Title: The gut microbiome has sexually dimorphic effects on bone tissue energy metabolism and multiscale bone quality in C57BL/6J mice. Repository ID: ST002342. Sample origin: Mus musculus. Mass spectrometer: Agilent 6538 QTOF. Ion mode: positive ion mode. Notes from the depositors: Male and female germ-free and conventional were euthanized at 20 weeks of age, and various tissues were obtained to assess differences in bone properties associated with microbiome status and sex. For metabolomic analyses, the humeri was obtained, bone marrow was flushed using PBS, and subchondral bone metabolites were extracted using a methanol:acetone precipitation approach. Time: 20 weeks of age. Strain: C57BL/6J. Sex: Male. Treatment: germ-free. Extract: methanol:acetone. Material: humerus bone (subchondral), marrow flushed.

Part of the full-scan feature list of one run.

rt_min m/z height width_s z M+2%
1.10 729.410 6.4e4 8 1 -
1.12 736.510 4.3e5 11 1 11
1.12 231.117 2.4e4 10 - -
1.17 628.336 3.8e4 11 1 -
1.19 794.551 6.8e4 10 - -
1.19 773.440 2.5e4 14 - -
1.19 562.417 2.3e4 11 - -
1.19 767.523 1.7e4 11 - -
1.21 780.536 3.3e5 11 1 11
1.21 752.509 1.7e5 16 - -
1.21 243.117 3.1e4 11 - -
1.21 754.513 1.7e4 7 - -
1.21 108.077 1.7e4 34 - -
1.23 619.450 1.9e4 11 - -
1.23 590.420 1.3e4 7 - -
1.26 577.411 3.2e4 11 - -
1.28 604.438 5.5e5 12 - -
1.28 462.272 1.4e4 12 - -
1.28 356.223 1.2e4 8 - -
1.30 356.256 9.2e4 16 - -
1.30 116.106 2.0e4 18 - -
1.30 262.196 1.6e4 19 - -
1.30 676.493 1.2e4 7 - -
1.30 232.149 1.1e4 10 - -
1.32 648.459 8.3e5 8 1 8
1.32 192.155 3.5e5 16 1 -
1.32 174.143 1.7e5 16 - -
1.32 662.473 9.8e4 10 1 -
1.32 838.583 5.8e4 8 1 23
1.32 267.056 3.9e4 18 - -
1.32 134.113 3.9e4 20 - -
1.32 156.135 2.6e4 16 - -
1.32 393.219 2.1e4 14 - -
1.32 175.150 2.1e4 16 - -
1.32 444.272 1.9e4 16 - -
1.32 628.493 1.0e4 8 - -
1.35 824.562 2.2e5 10 1 14
1.35 796.533 5.7e4 16 1 -
1.35 121.037 2.0e4 11 - -
1.35 298.220 1.7e4 15 - -
1.35 474.252 1.4e4 19 - -
1.35 231.080 1.3e4 10 - -
1.37 342.205 2.3e4 11 - -
1.37 321.130 2.3e4 10 - -
1.37 265.076 2.3e4 22 - -
1.37 400.250 1.7e4 18 - -
1.37 357.261 1.7e4 16 - -
1.37 311.198 1.2e4 14 - -
1.37 326.210 1.2e4 10 - -
1.37 533.101 8.0e3 7 - -
1.39 706.506 9.2e4 12 1 -
1.39 275.107 2.7e4 23 - -
1.39 342.244 2.0e4 15 - -
1.39 400.285 1.4e4 11 - -
1.39 184.094 1.3e4 12 - -
1.42 692.488 6.2e5 12 1 9
1.42 664.453 2.1e5 10 1 10
1.42 685.386 3.3e4 10 1 -
1.42 192.020 2.6e4 30 - -
1.42 204.118 2.1e4 12 - -
1.42 683.430 2.1e4 7 - -
1.42 679.472 1.5e4 8 - -
1.42 257.097 1.3e4 33 - -
1.42 418.076 1.3e4 22 - -
1.44 669.410 1.5e5 10 1 9
1.44 319.132 3.5e4 19 - -
1.44 882.602 2.0e4 16 1 -
1.44 275.141 1.8e4 18 - -
1.44 386.230 1.3e4 19 - -
1.44 303.135 9.4e3 20 - -
1.46 333.182 3.8e4 12 - -
1.46 287.059 2.1e4 16 - -
1.46 628.336 2.0e4 14 1 -
1.46 555.085 8.6e3 8 - -
1.48 214.136 9.0e4 26 1 -
1.48 868.586 4.8e4 23 1 17
1.48 363.155 1.6e4 37 - -
1.48 325.037 1.2e4 11 - -
1.48 854.572 1.0e4 11 - -
1.51 289.036 6.0e4 31 1 -
1.51 722.495 3.4e4 14 1 -
1.51 840.558 2.5e4 27 1 -
1.51 751.536 2.5e4 10 - -
1.51 440.060 1.7e4 19 - -
1.51 273.126 8.2e3 10 - -
1.51 743.425 7.6e3 5 - -
1.53 708.485 1.8e5 14 1 11
1.53 174.010 6.3e4 26 - -
1.53 727.449 3.9e4 10 1 -
1.53 729.410 3.5e4 12 1 -
1.55 713.437 2.2e5 10 1 10
1.55 319.169 2.1e4 16 - -
1.55 861.487 7.1e3 16 - -
1.57 377.207 7.5e3 11 - -
1.60 414.266 6.9e3 11 - -
1.62 391.188 8.2e3 12 - -
1.62 465.222 7.6e3 10 - -
1.64 173.076 3.9e4 26 - -
1.64 767.523 1.2e4 14 - -
1.67 771.478 4.9e4 12 1 -
1.67 795.552 1.4e4 5 - -
1.69 757.458 2.2e5 12 1 11
1.69 752.509 1.1e5 19 1 12
1.69 773.440 2.4e4 15 1 -
1.73 912.616 8.9e3 38 - -
1.78 217.103 1.0e6 27 1 2
1.78 884.587 9.7e3 25 1 -
1.80 435.215 7.7e3 16 - -
1.85 815.500 4.1e4 12 1 19
1.85 174.148 1.9e4 11 - -
1.85 817.457 1.1e4 8 - -
1.85 811.552 7.3e3 15 - -
1.87 798.536 7.4e3 18 - -
1.89 801.487 1.8e5 14 1 13
1.94 197.001 1.8e5 20 1 -
1.94 284.203 7.5e4 14 1 -
1.94 239.148 6.8e4 18 1 -
1.94 203.011 3.1e4 34 - -
1.94 407.182 1.5e4 27 - -
1.94 371.018 6.9e3 10 - -
1.96 123.054 6.4e4 11 1 -
1.96 414.981 1.1e4 18 - -
1.96 133.084 1.1e4 18 - -
1.96 392.999 8.3e3 10 - -
1.98 218.982 6.6e4 27 - -
1.98 239.142 6.5e4 20 - -
1.98 429.163 7.6e3 22 - -
2.01 398.985 7.7e3 22 - -
2.03 859.529 4.2e4 11 1 15
2.03 354.958 1.3e4 20 - -
2.03 441.257 8.5e3 7 - -
2.05 845.516 1.5e5 12 1 13
2.05 434.250 2.3e4 10 2 -
2.07 135.001 3.7e4 60 - -
2.07 110.034 2.1e4 25 - -
2.07 270.975 1.6e4 42 - -
2.07 136.013 9.2e3 25 - -
2.07 261.499 8.8e3 14 - -
2.07 261.544 8.3e3 11 - -
2.07 124.163 6.9e3 31 - -
2.10 261.128 2.8e6 19 1 2
2.10 153.039 5.0e4 26 - -
2.10 286.971 1.5e4 31 - -
2.14 328.230 3.0e4 18 1 -
2.14 283.172 1.3e4 18 - -
2.14 301.122 1.3e4 30 - -
2.14 371.943 1.1e4 25 - -
2.14 277.124 9.2e3 14 - -
2.14 473.193 9.0e3 22 - -
2.19 903.555 3.0e4 14 1 -
2.21 102.088 4.5e4 42 - -
2.21 463.274 2.1e4 12 2 -
2.21 451.212 1.2e4 22 - -
2.21 517.218 6.9e3 14 - -
2.23 889.538 8.9e4 12 1 14
2.23 456.264 6.4e4 11 1 -
2.23 203.051 3.1e4 20 - -
2.26 120.101 3.4e4 37 - -
2.26 104.990 2.0e4 19 - -
2.28 305.154 1.1e6 18 1 2
2.28 233.061 1.2e4 18 - -
2.32 977.593 8.6e3 30 1 -
2.35 345.145 1.3e4 18 - -
2.37 372.252 2.9e4 14 - -
2.37 515.882 7.0e3 30 - -
2.39 226.948 7.1e4 35 - -
2.39 485.282 3.4e4 11 2 -
2.39 351.187 2.1e4 16 - -
2.39 947.580 1.5e4 22 1 -
2.41 478.275 7.6e4 12 2 -
2.41 933.562 3.5e4 27 1 18
2.41 340.355 1.4e4 29 - -
2.41 327.197 1.3e4 15 - -
2.41 495.231 9.8e3 20 - -
2.46 243.936 4.9e4 31 - -
2.46 324.241 4.2e4 25 1 -
2.46 464.885 1.1e4 25 - -
2.46 175.952 9.6e3 29 - -
2.46 260.925 9.2e3 12 - -
2.46 532.877 8.9e3 29 - -
2.46 617.850 8.8e3 11 - -
2.46 284.290 8.2e3 35 - -
2.46 396.904 8.0e3 19 - -
2.46 685.842 7.4e3 18 - -
2.48 349.176 8.1e5 16 - -
2.48 350.184 1.2e5 16 - -
2.48 107.965 7.9e4 27 - -
2.48 481.879 8.8e3 10 - -
2.48 312.322 7.2e3 34 - -
2.48 702.831 6.9e3 5 - -
2.51 344.222 1.2e4 14 - -
2.53 123.088 6.4e5 57 - -
2.53 365.153 1.5e4 14 - -
2.53 104.239 9.7e3 8 - -
2.53 600.860 8.1e3 29 - -
2.53 104.300 8.0e3 11 - -
2.53 296.205 7.7e3 25 - -
2.53 736.840 7.4e3 20 - -
2.53 668.853 7.1e3 19 - -
2.55 230.245 2.3e4 54 - -
2.55 358.222 2.1e4 27 - -
2.55 258.275 1.1e4 30 - -
2.55 379.913 8.0e3 31 - -
2.55 736.831 7.0e3 15 - -
2.57 104.104 2.6e6 35 1 -
2.57 372.238 2.4e4 19 - -
2.60 507.300 3.2e4 12 2 -
2.60 234.976 2.5e4 18 - -
2.60 158.959 2.3e4 45 - -
2.60 416.278 1.3e4 14 - -
2.60 447.901 1.2e4 30 - -
2.60 430.908 8.7e3 11 - -
2.60 226.158 8.7e3 12 - -
2.60 362.924 8.6e3 27 - -
2.60 216.918 8.0e3 37 - -
2.60 583.873 7.8e3 29 - -
2.60 200.950 7.0e3 19 - -
2.60 302.965 6.9e3 10 - -
2.60 130.155 6.9e3 80 - -
2.62 500.290 6.2e4 14 2 -
2.62 212.997 1.7e4 25 - -
2.62 315.156 1.5e4 65 - -
2.62 212.140 1.3e4 86 - -
2.62 497.812 1.0e4 10 2 -
2.64 508.280 8.7e3 10 2 -
2.66 338.964 7.1e3 22 - -
2.69 393.206 8.6e5 15 1 3
2.69 316.980 1.9e4 25 - -
2.71 371.226 1.5e4 12 - -
2.73 409.178 1.3e5 10 1 11
2.73 388.249 3.6e4 15 1 -
2.73 385.171 1.3e4 7 - -
2.75 371.159 2.4e4 10 - -
2.75 182.009 1.1e4 22 - -
2.78 226.152 8.9e3 46 - -
2.78 307.041 7.1e3 11 - -
2.80 202.987 5.4e4 26 - -
2.80 196.982 2.2e4 19 - -
2.80 529.310 1.6e4 29 2 -
2.80 140.103 1.3e4 15 - -
2.82 137.045 3.5e5 20 - -
2.82 181.007 1.5e5 23 - -
2.82 291.068 7.2e4 18 - -
2.82 159.025 7.0e4 19 1 -
2.82 432.274 5.8e4 15 1 -
2.82 138.044 2.6e4 23 - -
2.82 110.034 2.0e4 22 - -
2.82 119.032 1.9e4 22 - -
2.82 329.018 1.1e4 12 - -
2.85 313.048 6.3e4 22 1 -
2.85 522.300 2.8e4 27 2 -
2.85 530.287 1.6e4 12 2 -
2.85 519.823 9.1e3 16 2 -
2.85 139.047 8.0e3 69 - -
2.85 407.014 7.2e3 18 - -
2.87 138.101 1.0e5 98 - -
2.87 218.962 1.5e4 20 - -
2.87 449.021 1.0e4 38 - -
2.87 329.024 1.0e4 22 - -
2.87 292.066 8.6e3 11 - -
2.89 152.115 1.4e4 105 - -
2.91 124.086 8.2e5 94 1 -
2.91 437.227 7.8e5 15 1 4
2.91 453.201 2.9e5 15 1 10
2.91 415.250 1.4e4 15 - -
2.91 460.307 1.3e4 14 - -
2.94 319.132 1.4e4 23 - -
2.94 505.219 8.6e3 14 - -
2.96 139.104 1.1e4 94 - -
2.96 453.164 9.8e3 54 - -
2.98 124.132 3.9e4 91 - -
2.98 124.152 2.1e4 90 - -
2.98 385.171 1.3e4 8 - -
3.00 174.143 2.2e4 33 - -
3.00 166.128 8.8e3 16 - -
3.00 439.141 7.1e3 18 - -
3.03 357.143 3.0e4 8 - -
3.03 551.322 1.5e4 15 2 -
3.03 166.133 8.9e3 44 - -
3.03 425.131 8.5e3 7 - -
3.03 559.312 7.1e3 19 2 -
3.05 343.126 1.1e4 18 - -
3.05 552.302 1.0e4 33 - -
3.07 476.299 3.7e4 14 - -
3.07 544.313 2.2e4 20 2 -
3.07 500.788 7.9e3 12 - -
3.10 363.155 4.1e4 19 - -
3.10 244.078 1.9e4 14 - -
3.12 549.241 1.8e4 14 1 -
3.12 504.336 1.2e4 11 1 -
3.12 364.164 7.5e3 16 - -
3.14 481.253 6.9e5 14 1 4
3.14 497.230 2.4e5 14 1 10
3.14 504.328 1.3e4 14 1 -
3.14 477.302 8.6e3 11 - -
3.16 226.158 9.8e3 23 - -
3.19 205.063 1.7e4 20 - -
3.19 227.048 1.0e4 22 - -
3.19 104.190 8.8e3 18 - -
3.25 226.152 9.1e3 23 - -
3.28 362.924 1.1e4 27 - -
3.30 103.952 1.7e5 37 1 48
3.30 574.315 7.3e3 23 2 -
3.32 407.182 5.2e4 22 1 -
3.32 430.908 1.1e4 29 - -
3.35 520.323 2.0e4 12 1 -
3.37 226.948 7.2e4 31 - -
3.37 593.272 2.3e4 14 1 -
3.37 423.154 1.4e4 20 - -
3.37 608.866 7.8e3 22 - -
3.39 525.285 5.0e5 12 - -
3.39 541.259 2.4e5 12 1 12
3.39 526.282 1.1e5 15 1 -
3.39 200.950 1.2e4 27 - -
3.39 548.353 9.7e3 14 - -
3.41 242.922 2.4e4 26 - -
3.44 566.325 1.0e4 30 2 -
3.44 566.880 7.0e3 25 - -
3.46 106.948 8.3e3 20 - -
3.46 152.055 7.5e3 10 - -
3.48 467.182 2.1e4 12 - -
3.48 134.093 1.9e4 29 - -
3.48 556.856 6.9e3 23 - -
3.50 192.155 1.0e5 26 1 -
3.50 174.143 5.9e4 23 - -
3.50 451.212 5.8e4 11 - -
3.50 150.123 3.5e4 27 - -
3.50 148.110 1.9e4 34 - -
3.50 452.210 1.3e4 11 - -
3.53 216.918 3.2e4 8 - -
3.53 137.110 1.6e4 59 - -
3.53 218.915 1.0e4 8 - -
3.53 156.135 8.7e3 34 - -
3.53 132.099 7.0e3 25 - -
3.53 116.106 6.9e3 27 - -
3.55 569.309 2.0e5 10 1 6
3.55 214.136 1.9e5 7 1 -
3.55 136.110 8.3e4 26 - -
3.55 284.179 2.1e4 7 - -
3.55 121.086 1.3e4 71 - -
3.55 206.890 1.1e4 8 - -
3.57 108.077 3.9e4 29 1 -
3.57 118.120 2.2e4 11 - -
3.57 134.113 1.7e4 12 - -
3.57 256.818 9.1e3 14 - -
3.57 254.821 7.1e3 10 - -
3.59 122.095 4.1e5 74 - -
3.59 102.088 6.9e4 11 1 -
3.59 120.101 6.2e4 10 - -
3.59 586.287 2.3e4 14 - -
3.59 160.132 1.2e4 11 - -
3.59 587.281 1.1e4 14 - -
3.73 112.895 9.1e4 26 - -
3.75 104.456 1.3e4 12 - -
3.75 104.552 8.2e3 12 - -
3.78 104.104 7.2e6 29 1 -
3.78 114.891 4.4e4 26 - -
3.78 104.452 1.2e4 12 - -
3.78 188.031 7.9e3 14 - -
3.84 112.050 4.1e4 33 - -
3.84 282.043 2.9e4 22 1 -
3.87 112.046 4.1e4 25 - -
3.87 266.068 3.3e4 25 1 -
3.87 162.109 3.1e4 18 - -
3.87 200.064 7.9e3 18 - -
3.89 629.305 1.2e5 11 1 14
3.89 613.337 1.1e5 11 1 7
3.91 206.170 4.3e4 14 1 -
3.94 162.123 1.9e4 53 - -
3.94 226.948 1.1e4 12 - -
3.94 242.922 1.0e4 14 - -
3.94 122.923 1.0e4 15 - -
3.94 272.178 9.3e3 14 - -
3.96 250.196 5.2e4 15 1 -
3.96 192.121 2.0e4 19 - -
3.96 232.891 1.6e4 19 - -
3.96 248.866 9.8e3 18 - -
3.98 222.164 7.6e3 30 - -
4.00 192.010 3.1e4 7 - -
4.00 316.206 1.3e4 16 - -
4.00 174.148 9.7e3 18 - -
4.00 294.221 9.2e3 20 - -
4.03 176.039 3.0e4 18 - -
4.03 304.116 7.8e3 11 - -
4.05 136.045 1.6e4 16 - -
4.07 154.056 1.7e4 12 - -
4.09 169.983 1.8e5 15 1 5
4.09 185.958 1.0e5 29 1 11
4.09 148.000 4.5e4 10 - -
4.09 332.953 3.9e4 11 - -
4.09 316.980 3.8e4 11 - -
4.09 126.019 2.9e4 11 - -
4.09 463.970 2.1e4 10 - -
4.09 479.950 2.1e4 8 - -
4.09 390.912 1.0e4 12 - -
4.09 374.934 8.9e3 11 - -
4.09 626.942 8.5e3 8 - -
4.12 132.075 1.1e5 16 1 -
4.12 673.330 1.0e5 10 1 15
4.12 657.363 7.0e4 11 1 -
